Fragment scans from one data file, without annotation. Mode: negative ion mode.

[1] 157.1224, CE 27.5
#1 59.0125 : 65
#2 69.0332 : 14
#3 71.0125 : 13
#4 75.0074 : 22
#5 84.9918 : 25
#6 96.9588 : 16
#7 112.9212 : 13
#8 127.0027 : 26
#9 130.0400 : 13
#10 157.1224 : 999

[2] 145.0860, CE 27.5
#1 99.0803 : 999
#2 100.0835 : 57
#3 145.0860 : 334

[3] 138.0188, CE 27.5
#1 108.0205 : 779
#2 109.0238 : 40
#3 111.0076 : 25
#4 138.0186 : 999

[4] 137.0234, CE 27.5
#1 93.0333 : 999
#2 94.0366 : 53
#3 137.0235 : 159

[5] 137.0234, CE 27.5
#1 93.0333 : 999
#2 94.0367 : 56
#3 137.0234 : 134

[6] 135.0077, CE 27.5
#1 65.0019 : 86
#2 71.0125 : 38
#3 73.0281 : 34
#4 85.0282 : 96
#5 91.0176 : 999
#6 92.0208 : 54
#7 93.0333 : 35
#8 107.0491 : 49
#9 135.0079 : 68

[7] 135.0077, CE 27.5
#1 65.0019 : 89
#2 71.0124 : 33
#3 85.0281 : 68
#4 91.0176 : 999
#5 92.0208 : 51
#6 107.0490 : 42
#7 135.0081 : 56

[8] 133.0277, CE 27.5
#1 65.0132 : 999
#2 69.8900 : 336
#3 71.0125 : 657
#4 72.9917 : 553
#5 91.0291 : 549
#6 92.0242 : 478
#7 106.0400 : 619
#8 107.0241 : 427
#9 107.0351 : 457
#10 115.0028 : 356

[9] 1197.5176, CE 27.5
#1 94.9796 : 95
#2 134.9748 : 32
#3 148.9905 : 43
#4 152.9854 : 36
#5 164.9854 : 83
#6 225.0070 : 131
#7 555.2842 : 999
#8 556.2875 : 56

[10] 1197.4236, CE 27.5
#1 85.0282 : 63
#2 89.0231 : 60
#3 101.0232 : 138
#4 113.0233 : 92
#5 225.1490 : 128
#6 269.0453 : 799
#7 369.1915 : 408
#8 387.2022 : 451
#9 429.2125 : 999
#10 723.2141 : 480

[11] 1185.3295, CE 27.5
#1 255.0295 : 68
#2 268.0375 : 145
#3 269.0453 : 655
#4 270.0488 : 46
#5 284.0324 : 570
#6 285.0387 : 78
#7 299.0559 : 999
#8 300.0588 : 49
#9 577.1561 : 439
#10 607.1667 : 219

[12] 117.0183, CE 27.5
#1 73.0282 : 999
#2 74.0315 : 34
#3 99.0075 : 97
#4 117.0182 : 123

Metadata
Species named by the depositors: Wisteria sinensis
Acquired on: Q Exactive
Dataset: Reference metabolome of Wisteria sinensis, several tissues, redundant spectra removed
